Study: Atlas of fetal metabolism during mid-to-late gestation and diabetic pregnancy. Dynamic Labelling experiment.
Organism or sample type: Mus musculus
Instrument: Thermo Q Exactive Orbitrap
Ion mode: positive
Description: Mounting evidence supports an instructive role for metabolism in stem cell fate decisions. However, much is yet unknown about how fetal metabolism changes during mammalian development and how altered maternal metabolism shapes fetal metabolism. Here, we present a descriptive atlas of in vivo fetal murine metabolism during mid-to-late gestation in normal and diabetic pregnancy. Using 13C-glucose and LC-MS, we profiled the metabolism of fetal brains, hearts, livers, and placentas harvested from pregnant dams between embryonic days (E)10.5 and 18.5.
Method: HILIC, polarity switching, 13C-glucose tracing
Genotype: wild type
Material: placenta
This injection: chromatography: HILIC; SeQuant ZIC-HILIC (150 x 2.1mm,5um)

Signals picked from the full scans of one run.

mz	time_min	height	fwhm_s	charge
307.0318	9.02	1.2e4	14	-
605.0163	9.02	1.2e4	17	-
823.5933	9.02	1.1e4	21	3
730.9825	9.02	1.1e4	17	-
752.9646	9.02	6.8e3	14	-
648.9794	9.02	6.5e3	14	-
319.1605	9.02	6.3e3	17	-
618.5727	9.02	5.5e3	14	-
210.0720	9.02	4.9e3	61	-
135.0803	9.02	4.8e3	74	-
117.0910	9.02	4.5e3	51	-
127.0501	9.02	3.9e3	44	-
137.0247	9.02	3.4e3	28	-
617.9467	9.07	5.9e4	21	-
618.0716	9.07	4.9e4	21	-
617.8212	9.07	4.3e4	21	2
706.2245	9.07	4.2e4	14	-
618.1973	9.07	4.2e4	21	-
706.0806	9.07	3.5e4	21	-
471.0577	9.07	3.5e4	17	-
134.0446	9.07	3.0e4	21	-
706.3670	9.07	2.5e4	21	-
705.9374	9.07	2.4e4	21	-
617.6960	9.07	1.9e4	21	-
706.5098	9.07	1.8e4	24	-
483.0132	9.07	1.7e4	14	-
289.1609	9.07	1.5e4	14	-
160.9666	9.07	1.4e4	71	-
618.4470	9.07	1.2e4	24	-
987.9111	9.07	1.1e4	17	-
706.6530	9.07	1.0e4	17	-
823.4259	9.07	9.0e3	24	2
446.1668	9.07	7.6e3	24	-
211.0667	9.07	5.3e3	55	-
129.0909	9.07	4.5e3	48	-
185.1170	9.07	3.9e3	51	-
538.0817	9.13	1.7e4	14	-
202.8854	9.13	1.3e4	68	-
988.3124	9.13	1.3e4	21	-
461.1372	9.13	8.1e3	45	-
